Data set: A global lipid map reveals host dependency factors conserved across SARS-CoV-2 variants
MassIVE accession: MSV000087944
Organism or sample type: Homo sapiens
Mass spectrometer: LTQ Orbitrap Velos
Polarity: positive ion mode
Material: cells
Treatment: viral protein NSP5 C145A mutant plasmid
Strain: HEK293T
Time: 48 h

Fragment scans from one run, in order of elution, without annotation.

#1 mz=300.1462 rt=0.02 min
88.1259 -> I=3, 95.0954 -> I=6, 109.0880 -> I=7, 111.0650 -> I=7, 195.1917 -> I=10, 238.1534 -> I=21
240.1556 -> I=8, 241.2711 -> I=4, 242.1033 -> I=8, 259.1440 -> I=19, 281.0471 -> I=5, 282.3320 -> I=100
283.2722 -> I=75

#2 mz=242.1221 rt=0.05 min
106.0793 -> I=15, 169.1022 -> I=3, 180.7881 -> I=15, 182.9850 -> I=23, 207.2036 -> I=28, 225.2612 -> I=100

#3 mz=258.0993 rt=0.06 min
91.1187 -> I=2, 135.8761 -> I=2, 214.1693 -> I=1, 258.0970 -> I=100

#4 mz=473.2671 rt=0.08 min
195.1111 -> I=16, 269.1204 -> I=58, 307.2723 -> I=16, 355.1187 -> I=36, 356.1729 -> I=17, 367.1577 -> I=18
385.2861 -> I=25, 387.9995 -> I=35, 390.8711 -> I=23, 399.1320 -> I=32, 413.2051 -> I=48, 415.0033 -> I=100
455.2740 -> I=30, 456.2776 -> I=27

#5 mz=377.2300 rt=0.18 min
97.1125 -> I=12, 123.0966 -> I=6, 171.0611 -> I=28, 179.2033 -> I=13, 195.1917 -> I=15, 250.8918 -> I=27
289.1581 -> I=100, 295.0277 -> I=35, 313.3105 -> I=32, 319.1110 -> I=16, 321.1330 -> I=32, 341.3083 -> I=28
358.2263 -> I=46, 359.1996 -> I=73

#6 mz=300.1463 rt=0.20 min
129.0737 -> I=3, 150.1801 -> I=9, 190.2154 -> I=2, 227.0112 -> I=2, 242.0974 -> I=6, 265.1765 -> I=2
282.3076 -> I=100

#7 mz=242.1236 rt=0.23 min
110.1416 -> I=21, 157.0241 -> I=43, 180.0403 -> I=7, 181.2265 -> I=21, 185.1660 -> I=22, 196.1463 -> I=49
214.2489 -> I=100

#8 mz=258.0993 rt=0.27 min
114.1232 -> I=1, 152.8273 -> I=1, 170.1613 -> I=2, 194.8527 -> I=1, 258.0972 -> I=100

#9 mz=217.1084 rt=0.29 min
83.0579 -> I=5, 111.1197 -> I=11, 121.0152 -> I=12, 128.9501 -> I=6, 143.1200 -> I=14, 151.1485 -> I=1
155.1520 -> I=66, 156.1696 -> I=11, 173.0791 -> I=59, 175.0782 -> I=6, 175.8711 -> I=7, 199.1311 -> I=100
200.0849 -> I=15

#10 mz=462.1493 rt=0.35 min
147.0287 -> I=10, 305.2949 -> I=6, 341.4214 -> I=14, 380.1376 -> I=5, 390.3564 -> I=6, 399.3250 -> I=9
402.4647 -> I=17, 424.0163 -> I=7, 427.2227 -> I=9, 433.4107 -> I=8, 443.2387 -> I=9, 445.2318 -> I=100
446.1196 -> I=5, 452.8827 -> I=16

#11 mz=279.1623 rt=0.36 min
71.0643 -> I=13, 111.0406 -> I=9, 121.0387 -> I=12, 149.0905 -> I=22, 155.0565 -> I=7, 161.0079 -> I=10
167.0440 -> I=9, 169.0076 -> I=9, 177.0978 -> I=7, 205.1298 -> I=100, 221.1267 -> I=29, 247.0625 -> I=8
251.1865 -> I=7, 261.2448 -> I=32

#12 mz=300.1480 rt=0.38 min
85.0868 -> I=8, 123.1005 -> I=23, 168.8858 -> I=8, 215.1360 -> I=53, 255.1171 -> I=6, 257.3150 -> I=39
283.3115 -> I=100

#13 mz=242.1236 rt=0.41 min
58.0370 -> I=9, 140.1591 -> I=3, 165.1945 -> I=3, 182.1071 -> I=10, 185.1030 -> I=3, 195.2505 -> I=4
207.0934 -> I=3, 224.1177 -> I=80, 225.2403 -> I=100

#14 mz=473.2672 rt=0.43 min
181.1178 -> I=4, 197.0573 -> I=13, 267.1343 -> I=8, 325.2305 -> I=19, 340.1811 -> I=24, 357.3721 -> I=11
371.3992 -> I=24, 380.6866 -> I=35, 388.0283 -> I=16, 391.1670 -> I=24, 405.0609 -> I=9, 413.7922 -> I=23
455.9109 -> I=100, 458.8524 -> I=47

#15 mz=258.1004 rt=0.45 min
134.8833 -> I=2, 135.0809 -> I=1, 179.0629 -> I=1, 258.0974 -> I=100

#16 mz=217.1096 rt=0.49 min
101.0401 -> I=6, 111.0803 -> I=5, 128.0979 -> I=1, 142.9572 -> I=31, 155.0934 -> I=94, 158.1208 -> I=19
173.1691 -> I=100, 199.2031 -> I=96, 200.1169 -> I=39

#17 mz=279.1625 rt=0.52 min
94.9352 -> I=56, 125.8981 -> I=51, 220.9719 -> I=100, 263.7058 -> I=50

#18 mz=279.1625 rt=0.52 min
109.1187 -> I=9, 113.1220 -> I=10, 149.1317 -> I=48, 153.1739 -> I=14, 191.1836 -> I=6, 205.1692 -> I=100
223.2491 -> I=10, 233.2496 -> I=2, 237.1772 -> I=18, 252.2600 -> I=4, 261.2909 -> I=60

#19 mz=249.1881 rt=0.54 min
118.1023 -> I=7, 135.1214 -> I=8, 160.1327 -> I=16, 161.1473 -> I=56, 175.0960 -> I=10, 176.1867 -> I=100
180.9901 -> I=6, 191.1836 -> I=4, 221.1487 -> I=16, 231.1977 -> I=1

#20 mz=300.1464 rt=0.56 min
59.0824 -> I=4, 99.1198 -> I=4, 111.0603 -> I=4, 222.2587 -> I=5, 229.2764 -> I=7, 234.1562 -> I=12
238.2653 -> I=11, 244.1435 -> I=15, 247.1866 -> I=3, 254.2355 -> I=2, 268.3256 -> I=100, 273.3355 -> I=5
277.0125 -> I=4, 281.3462 -> I=12

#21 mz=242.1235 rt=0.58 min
139.1096 -> I=4, 153.1080 -> I=2, 156.1478 -> I=2, 207.1565 -> I=18, 224.2328 -> I=100, 225.1762 -> I=74

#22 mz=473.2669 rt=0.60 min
163.0715 -> I=11, 171.1888 -> I=15, 247.0787 -> I=12, 281.2134 -> I=12, 354.2866 -> I=25, 355.2583 -> I=23
391.0067 -> I=70, 392.2328 -> I=11, 395.1783 -> I=12, 413.2389 -> I=18, 415.0630 -> I=100, 429.3817 -> I=34
454.1150 -> I=17, 454.9457 -> I=20

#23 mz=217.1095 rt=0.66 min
89.0367 -> I=1, 107.0663 -> I=3, 111.0281 -> I=13, 155.1086 -> I=71, 157.1137 -> I=2, 173.1534 -> I=100
175.0414 -> I=13, 197.8236 -> I=9, 198.9910 -> I=60, 202.0898 -> I=13

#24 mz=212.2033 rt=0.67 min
124.0046 -> I=23, 138.1538 -> I=11, 152.1561 -> I=40, 179.2115 -> I=18, 194.2349 -> I=100, 195.2151 -> I=50

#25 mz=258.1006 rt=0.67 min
150.1718 -> I=2, 161.8055 -> I=2, 170.8816 -> I=2, 236.1078 -> I=2, 258.0972 -> I=100

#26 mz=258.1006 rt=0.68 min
157.1987 -> I=34, 166.0884 -> I=56, 176.0791 -> I=15, 184.0037 -> I=100, 187.1609 -> I=13, 188.1909 -> I=26
220.2680 -> I=88

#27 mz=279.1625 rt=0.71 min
118.1481 -> I=48, 153.8627 -> I=59, 164.0803 -> I=49, 167.9539 -> I=42, 169.9312 -> I=42, 180.9718 -> I=44
220.9729 -> I=100

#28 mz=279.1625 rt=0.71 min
109.0546 -> I=13, 123.0943 -> I=17, 140.9454 -> I=20, 149.0875 -> I=100, 162.9955 -> I=25, 191.1812 -> I=12
205.1192 -> I=73, 218.9330 -> I=17, 221.8876 -> I=14, 223.2707 -> I=33, 225.0027 -> I=24, 243.2489 -> I=8
251.2188 -> I=30, 261.1943 -> I=41

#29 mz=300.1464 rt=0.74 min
72.0854 -> I=2, 106.0584 -> I=9, 198.9987 -> I=6, 214.1683 -> I=3, 218.0339 -> I=7, 225.8775 -> I=4
227.1009 -> I=7, 242.0245 -> I=12, 264.2296 -> I=8, 265.3098 -> I=5, 282.3208 -> I=100, 283.2410 -> I=40

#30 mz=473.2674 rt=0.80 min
132.9869 -> I=73, 165.0016 -> I=51, 177.1146 -> I=18, 249.0850 -> I=81, 255.0655 -> I=28, 286.3281 -> I=30
330.9243 -> I=54, 388.0784 -> I=79, 391.0556 -> I=75, 413.2591 -> I=68, 415.3647 -> I=48, 439.3471 -> I=100
454.6650 -> I=19, 468.1454 -> I=18

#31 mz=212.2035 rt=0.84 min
72.1061 -> I=100, 126.0763 -> I=5, 136.0385 -> I=9, 141.1474 -> I=8, 152.1646 -> I=13, 153.1945 -> I=6
179.1502 -> I=44, 194.2006 -> I=51, 195.1635 -> I=80

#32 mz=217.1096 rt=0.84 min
133.1330 -> I=2, 143.1786 -> I=3, 173.0371 -> I=100, 199.1248 -> I=32

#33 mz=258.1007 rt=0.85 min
90.8928 -> I=2, 100.0114 -> I=2, 120.0511 -> I=1, 162.0941 -> I=2, 165.8830 -> I=2, 188.9814 -> I=2
194.1284 -> I=2, 258.0972 -> I=100

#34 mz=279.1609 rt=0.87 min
89.0757 -> I=6, 108.8782 -> I=14, 111.0838 -> I=11, 148.9808 -> I=65, 157.0996 -> I=6, 163.0811 -> I=14
165.1339 -> I=10, 181.2198 -> I=7, 183.1297 -> I=6, 203.8548 -> I=11, 205.0903 -> I=100, 243.2408 -> I=13
251.1056 -> I=14, 261.1686 -> I=25

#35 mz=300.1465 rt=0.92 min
163.1630 -> I=22, 241.1302 -> I=4, 281.3012 -> I=23, 283.2279 -> I=100

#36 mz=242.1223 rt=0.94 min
84.1184 -> I=15, 183.1741 -> I=24, 200.0019 -> I=14, 207.2025 -> I=34, 214.2626 -> I=21, 224.2730 -> I=50
225.2520 -> I=100, 225.8651 -> I=40

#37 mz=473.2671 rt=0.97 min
223.2002 -> I=37, 263.1605 -> I=16, 281.2025 -> I=33, 328.3577 -> I=37, 357.2603 -> I=20, 381.4281 -> I=34
385.4624 -> I=56, 387.0276 -> I=17, 387.6784 -> I=75, 391.2741 -> I=58, 413.1698 -> I=31, 415.2610 -> I=27
416.2328 -> I=38, 455.1332 -> I=100

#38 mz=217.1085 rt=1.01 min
111.1338 -> I=3, 129.0835 -> I=6, 133.0438 -> I=4, 143.1166 -> I=1, 155.0070 -> I=37, 157.0796 -> I=10
161.1275 -> I=13, 173.0909 -> I=100, 199.2000 -> I=53

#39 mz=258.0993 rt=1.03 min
106.0314 -> I=2, 130.0125 -> I=2, 153.0391 -> I=2, 175.1953 -> I=2, 178.8618 -> I=2, 210.8973 -> I=2
258.0972 -> I=100

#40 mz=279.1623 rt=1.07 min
115.1169 -> I=11, 131.0234 -> I=2, 149.0965 -> I=40, 167.1298 -> I=4, 179.1213 -> I=6, 197.2056 -> I=3
204.1128 -> I=13, 205.1772 -> I=100, 221.2587 -> I=22, 223.2575 -> I=11, 237.1931 -> I=13, 245.2601 -> I=3
251.2273 -> I=6, 261.2566 -> I=60

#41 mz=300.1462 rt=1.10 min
71.9999 -> I=15, 95.1220 -> I=29, 139.0186 -> I=3, 165.1088 -> I=14, 269.3120 -> I=23, 283.3075 -> I=100

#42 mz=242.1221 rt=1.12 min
80.9466 -> I=1, 135.0592 -> I=11, 192.1858 -> I=12, 196.1808 -> I=5, 224.2768 -> I=100, 225.2613 -> I=64

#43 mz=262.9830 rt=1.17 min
97.1049 -> I=19, 105.0884 -> I=21, 125.0222 -> I=44, 129.0220 -> I=7, 149.0587 -> I=25, 160.0694 -> I=17
167.1738 -> I=21, 181.0388 -> I=31, 204.2121 -> I=33, 205.2180 -> I=16, 231.0731 -> I=34, 244.2207 -> I=89
245.1667 -> I=100

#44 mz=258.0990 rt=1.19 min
117.9827 -> I=2, 139.8678 -> I=2, 182.0152 -> I=1, 185.7782 -> I=2, 192.9474 -> I=2, 200.1611 -> I=2
202.9024 -> I=2, 203.8072 -> I=1, 242.7310 -> I=1, 248.1609 -> I=1, 249.9690 -> I=2, 252.0479 -> I=2
255.3172 -> I=2, 258.1000 -> I=100

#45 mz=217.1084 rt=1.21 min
88.9728 -> I=12, 121.1336 -> I=3, 128.9644 -> I=7, 155.1682 -> I=67, 158.0973 -> I=13, 173.2249 -> I=61
199.1645 -> I=100

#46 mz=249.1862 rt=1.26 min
90.9548 -> I=5, 105.1260 -> I=7, 119.0630 -> I=2, 160.1977 -> I=29, 161.1259 -> I=36, 175.1601 -> I=11
176.0936 -> I=100, 189.1964 -> I=10, 208.1288 -> I=2, 213.0493 -> I=5, 231.2177 -> I=1

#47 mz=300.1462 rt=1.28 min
72.0383 -> I=5, 112.0606 -> I=26, 137.1001 -> I=4, 187.0714 -> I=15, 213.2641 -> I=17, 221.0339 -> I=2
247.1713 -> I=5, 264.1353 -> I=15, 269.3284 -> I=50, 271.2849 -> I=5, 282.3494 -> I=100, 291.2360 -> I=14

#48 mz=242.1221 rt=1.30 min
57.0679 -> I=8, 142.1507 -> I=34, 143.0727 -> I=24, 207.1957 -> I=43, 224.1487 -> I=82, 225.0801 -> I=100

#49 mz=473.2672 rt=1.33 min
133.8436 -> I=15, 177.0251 -> I=9, 304.3326 -> I=23, 315.1557 -> I=22, 317.2948 -> I=34, 320.2402 -> I=13
376.8479 -> I=16, 389.9508 -> I=15, 390.9310 -> I=100, 415.1864 -> I=45, 437.2670 -> I=21, 456.4213 -> I=15
464.4172 -> I=27, 473.2630 -> I=13

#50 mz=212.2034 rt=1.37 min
67.0904 -> I=8, 126.1153 -> I=9, 136.1633 -> I=100, 140.1747 -> I=20, 141.1772 -> I=7, 152.1655 -> I=36
156.1524 -> I=3, 176.1380 -> I=25, 184.2025 -> I=12

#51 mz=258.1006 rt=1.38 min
156.1255 -> I=5, 193.1622 -> I=19, 202.2449 -> I=50, 240.1266 -> I=100, 241.1594 -> I=61

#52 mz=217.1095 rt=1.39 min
155.0579 -> I=100, 158.0277 -> I=17, 173.2117 -> I=67, 199.2201 -> I=94

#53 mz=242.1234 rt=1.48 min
167.1434 -> I=5, 181.9750 -> I=10, 207.2634 -> I=19, 224.2134 -> I=100, 225.2405 -> I=53

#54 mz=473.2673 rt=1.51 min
181.1812 -> I=22, 217.2761 -> I=4, 281.2573 -> I=11, 299.1463 -> I=25, 301.1075 -> I=45, 325.2250 -> I=15
339.2473 -> I=28, 341.2831 -> I=11, 388.0922 -> I=100, 404.9243 -> I=12, 415.1555 -> I=63, 455.3332 -> I=18
456.4484 -> I=17, 464.0895 -> I=19

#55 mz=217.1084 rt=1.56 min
80.8738 -> I=10, 109.1309 -> I=4, 111.0088 -> I=8, 143.1260 -> I=2, 155.1954 -> I=72, 158.1029 -> I=8
171.1565 -> I=6, 173.1549 -> I=100, 199.1447 -> I=56

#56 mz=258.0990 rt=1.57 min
90.9137 -> I=2, 128.0853 -> I=2, 174.0546 -> I=2, 258.0974 -> I=100

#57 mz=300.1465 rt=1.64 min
83.0903 -> I=4, 88.0763 -> I=3, 111.1077 -> I=3, 117.1552 -> I=2, 123.1023 -> I=2, 135.1370 -> I=8
180.9845 -> I=8, 216.1175 -> I=3, 247.1757 -> I=4, 268.3052 -> I=100, 269.2609 -> I=39, 271.2689 -> I=8
282.3277 -> I=34, 283.1913 -> I=65

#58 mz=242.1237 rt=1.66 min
88.0022 -> I=5, 140.1862 -> I=3, 142.0620 -> I=26, 152.0874 -> I=7, 158.1106 -> I=32, 160.0863 -> I=12
167.9869 -> I=29, 181.9480 -> I=20, 200.0536 -> I=13, 207.1239 -> I=26, 224.2285 -> I=100, 225.0859 -> I=8

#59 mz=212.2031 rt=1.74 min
140.1815 -> I=100, 149.1725 -> I=20, 152.1922 -> I=60, 155.1877 -> I=17, 164.1624 -> I=26

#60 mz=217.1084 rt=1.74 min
59.0225 -> I=6, 83.1034 -> I=3, 89.0730 -> I=3, 110.0906 -> I=13, 113.1140 -> I=6, 124.9699 -> I=5
129.0327 -> I=10, 147.1698 -> I=10, 155.1049 -> I=100, 158.0536 -> I=8, 173.1339 -> I=88, 176.0478 -> I=6

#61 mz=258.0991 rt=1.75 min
94.0207 -> I=2, 206.1699 -> I=2, 258.0974 -> I=100

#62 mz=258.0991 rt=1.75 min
96.9932 -> I=11, 139.0615 -> I=16, 142.0705 -> I=18, 150.1141 -> I=15, 184.1386 -> I=8, 198.2303 -> I=11
230.2808 -> I=21, 240.2924 -> I=100, 241.1275 -> I=5

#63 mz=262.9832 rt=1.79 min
104.9776 -> I=50, 132.1259 -> I=16, 175.1615 -> I=18, 176.0136 -> I=20, 179.0714 -> I=17, 180.0563 -> I=30
180.9626 -> I=3, 201.0704 -> I=2, 205.0964 -> I=8, 214.2356 -> I=5, 218.2394 -> I=8, 220.9937 -> I=25
235.2069 -> I=4, 245.2686 -> I=100

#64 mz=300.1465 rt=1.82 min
186.1799 -> I=6, 232.2541 -> I=17, 240.2918 -> I=7, 242.1661 -> I=10, 254.7539 -> I=6, 282.3535 -> I=100
283.3231 -> I=80

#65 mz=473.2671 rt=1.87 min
211.1054 -> I=18, 325.3416 -> I=32, 355.0105 -> I=27, 368.9670 -> I=22, 389.1166 -> I=39, 391.0622 -> I=56
395.2471 -> I=20, 397.4670 -> I=31, 405.0448 -> I=12, 408.9199 -> I=15, 410.3556 -> I=49, 415.0654 -> I=64
429.0917 -> I=12, 455.4064 -> I=100

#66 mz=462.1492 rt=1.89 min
224.2398 -> I=5, 252.7913 -> I=4, 346.9703 -> I=2, 380.1453 -> I=14, 381.0755 -> I=8, 388.7081 -> I=2
404.1050 -> I=11, 417.4383 -> I=4, 429.1783 -> I=1, 443.5238 -> I=20, 444.4628 -> I=34, 445.2357 -> I=100

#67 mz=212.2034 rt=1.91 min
93.0861 -> I=13, 135.1776 -> I=23, 136.0739 -> I=44, 153.1238 -> I=7, 168.1581 -> I=35, 170.1699 -> I=17
194.2014 -> I=19, 195.1254 -> I=100

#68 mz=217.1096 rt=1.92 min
59.0789 -> I=8, 130.1231 -> I=5, 143.1606 -> I=5, 155.1867 -> I=53, 157.1038 -> I=4, 161.1339 -> I=1
173.1919 -> I=88, 175.1918 -> I=7, 199.1940 -> I=100

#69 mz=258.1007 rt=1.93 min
149.8384 -> I=1, 157.9389 -> I=2, 241.9492 -> I=2, 258.0971 -> I=100

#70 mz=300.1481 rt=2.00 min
74.9710 -> I=7, 95.0863 -> I=6, 169.0968 -> I=2, 180.0894 -> I=3, 207.1342 -> I=7, 213.2691 -> I=4
225.0847 -> I=21, 229.2519 -> I=5, 264.2751 -> I=3, 268.2951 -> I=100, 269.2651 -> I=11, 272.2288 -> I=6
281.1893 -> I=4, 283.3162 -> I=38

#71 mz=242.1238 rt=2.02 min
142.1495 -> I=36, 154.1623 -> I=10, 156.9306 -> I=19, 181.2248 -> I=4, 196.1851 -> I=11, 207.1180 -> I=30
223.1926 -> I=19, 225.1571 -> I=100

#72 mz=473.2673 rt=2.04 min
227.2607 -> I=14, 311.3155 -> I=40, 325.2685 -> I=15, 355.1381 -> I=37, 371.4560 -> I=13, 383.2838 -> I=17
388.0820 -> I=28, 391.0700 -> I=50, 397.3966 -> I=36, 411.2620 -> I=36, 415.2964 -> I=30, 455.1695 -> I=100
456.0243 -> I=16, 457.0479 -> I=24

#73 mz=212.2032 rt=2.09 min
126.1141 -> I=9, 127.1695 -> I=11, 141.0198 -> I=8, 153.1365 -> I=47, 179.1941 -> I=60, 180.0988 -> I=31
194.2373 -> I=23, 195.2400 -> I=100

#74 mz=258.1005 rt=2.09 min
96.0094 -> I=2, 97.0648 -> I=2, 112.1143 -> I=2, 142.1591 -> I=2, 168.8665 -> I=2, 224.2083 -> I=2
237.0234 -> I=2, 239.0010 -> I=2, 258.0976 -> I=100

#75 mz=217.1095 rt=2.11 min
99.0425 -> I=15, 110.9906 -> I=14, 129.0643 -> I=9, 155.0727 -> I=100, 157.0381 -> I=1, 173.1690 -> I=72
175.1759 -> I=12

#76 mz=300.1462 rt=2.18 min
85.0943 -> I=6, 118.1180 -> I=8, 169.1206 -> I=5, 171.1487 -> I=5, 197.0952 -> I=5, 213.1121 -> I=12
214.1961 -> I=11, 234.1783 -> I=5, 240.2957 -> I=6, 268.2927 -> I=95, 269.2542 -> I=16, 271.2733 -> I=5
281.2915 -> I=13, 282.2905 -> I=100

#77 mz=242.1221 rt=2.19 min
142.1616 -> I=8, 185.0303 -> I=15, 207.1481 -> I=6, 210.1458 -> I=11, 224.0963 -> I=100, 225.1098 -> I=73

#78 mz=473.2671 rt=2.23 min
256.1401 -> I=20, 325.2130 -> I=13, 327.2341 -> I=12, 353.2141 -> I=23, 357.2782 -> I=40, 411.4369 -> I=12
415.2421 -> I=57, 438.3822 -> I=18, 454.3000 -> I=12, 455.5354 -> I=49, 456.2223 -> I=100, 459.2027 -> I=12
462.1369 -> I=19, 464.7054 -> I=25

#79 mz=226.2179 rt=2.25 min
122.0932 -> I=5, 152.1602 -> I=5, 155.1995 -> I=12, 169.1666 -> I=4, 180.1517 -> I=4, 194.2264 -> I=8
208.1052 -> I=100, 209.2620 -> I=35

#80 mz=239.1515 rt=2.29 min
89.1225 -> I=32, 107.1347 -> I=1, 133.0498 -> I=100, 151.1801 -> I=10, 177.1379 -> I=20, 193.1458 -> I=2
195.0934 -> I=7, 203.2095 -> I=2, 221.1271 -> I=8

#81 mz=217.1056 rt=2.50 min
111.1196 -> I=36, 128.0909 -> I=20, 130.1061 -> I=6, 143.1614 -> I=3, 145.1682 -> I=4, 155.1238 -> I=79
158.9324 -> I=11, 173.1233 -> I=54, 186.0867 -> I=11, 199.1194 -> I=100

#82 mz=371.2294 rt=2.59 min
89.0493 -> I=36, 129.1040 -> I=39, 133.0911 -> I=84, 147.0198 -> I=33, 177.1134 -> I=100, 221.1815 -> I=26
259.1558 -> I=74, 283.2408 -> I=32, 309.2794 -> I=17, 310.2961 -> I=20, 327.2664 -> I=27, 352.9385 -> I=32
362.1797 -> I=77, 362.8766 -> I=18

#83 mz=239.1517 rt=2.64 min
81.1085 -> I=2, 89.1150 -> I=36, 105.0876 -> I=1, 133.1014 -> I=100, 135.1208 -> I=3, 151.1400 -> I=6
174.8121 -> I=1, 177.0710 -> I=34, 193.2163 -> I=2, 195.1443 -> I=5, 221.0776 -> I=12

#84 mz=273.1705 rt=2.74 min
157.1193 -> I=29, 173.1971 -> I=14, 204.9771 -> I=8, 211.0680 -> I=18, 212.1356 -> I=34, 214.1293 -> I=12
215.1839 -> I=8, 219.1503 -> I=11, 229.1624 -> I=18, 230.8560 -> I=8, 241.2344 -> I=60, 245.1264 -> I=5
255.2111 -> I=100, 263.7139 -> I=22

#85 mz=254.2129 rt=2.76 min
90.9771 -> I=2, 97.1360 -> I=1, 98.8734 -> I=1, 99.1251 -> I=1, 104.9928 -> I=14, 133.9682 -> I=1
172.9814 -> I=2, 182.8139 -> I=1, 186.9969 -> I=1, 195.1130 -> I=2, 230.0188 -> I=1, 254.2126 -> I=100

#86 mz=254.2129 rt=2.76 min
142.0103 -> I=20, 148.1930 -> I=43, 149.1840 -> I=79, 173.0001 -> I=100, 182.1954 -> I=25, 183.1638 -> I=29
184.1399 -> I=56, 186.2212 -> I=47, 186.9925 -> I=94, 209.0252 -> I=50, 219.2201 -> I=35, 222.2246 -> I=92
223.8885 -> I=42, 236.2780 -> I=68

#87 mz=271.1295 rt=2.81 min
124.9853 -> I=11, 155.1213 -> I=7, 161.1661 -> I=7, 182.2222 -> I=5, 187.8897 -> I=11, 201.1291 -> I=83
209.0867 -> I=7, 210.2288 -> I=4, 213.2711 -> I=4, 229.1211 -> I=5, 240.2698 -> I=81, 242.3036 -> I=13
253.0908 -> I=100, 254.2921 -> I=22

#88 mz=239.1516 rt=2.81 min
116.9253 -> I=16, 133.0867 -> I=100, 137.9518 -> I=14, 214.9688 -> I=18

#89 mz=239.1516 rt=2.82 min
133.0866 -> I=100, 135.1335 -> I=9, 137.1434 -> I=3, 143.1404 -> I=3, 151.1574 -> I=10, 177.1863 -> I=34
180.0525 -> I=3, 193.1107 -> I=3, 195.1874 -> I=14, 197.1645 -> I=3, 198.0374 -> I=2, 207.1598 -> I=10
221.1010 -> I=32, 222.2165 -> I=5

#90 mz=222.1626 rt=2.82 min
90.1079 -> I=10, 110.0963 -> I=14, 139.1545 -> I=11, 166.2141 -> I=11, 195.1504 -> I=100, 198.9387 -> I=12
204.1389 -> I=21, 204.8837 -> I=11, 207.8196 -> I=11

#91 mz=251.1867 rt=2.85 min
97.9685 -> I=4, 104.8624 -> I=4, 125.1194 -> I=5, 128.9541 -> I=100, 134.0760 -> I=4, 142.9652 -> I=4
158.2027 -> I=5, 159.0123 -> I=4, 208.9214 -> I=4
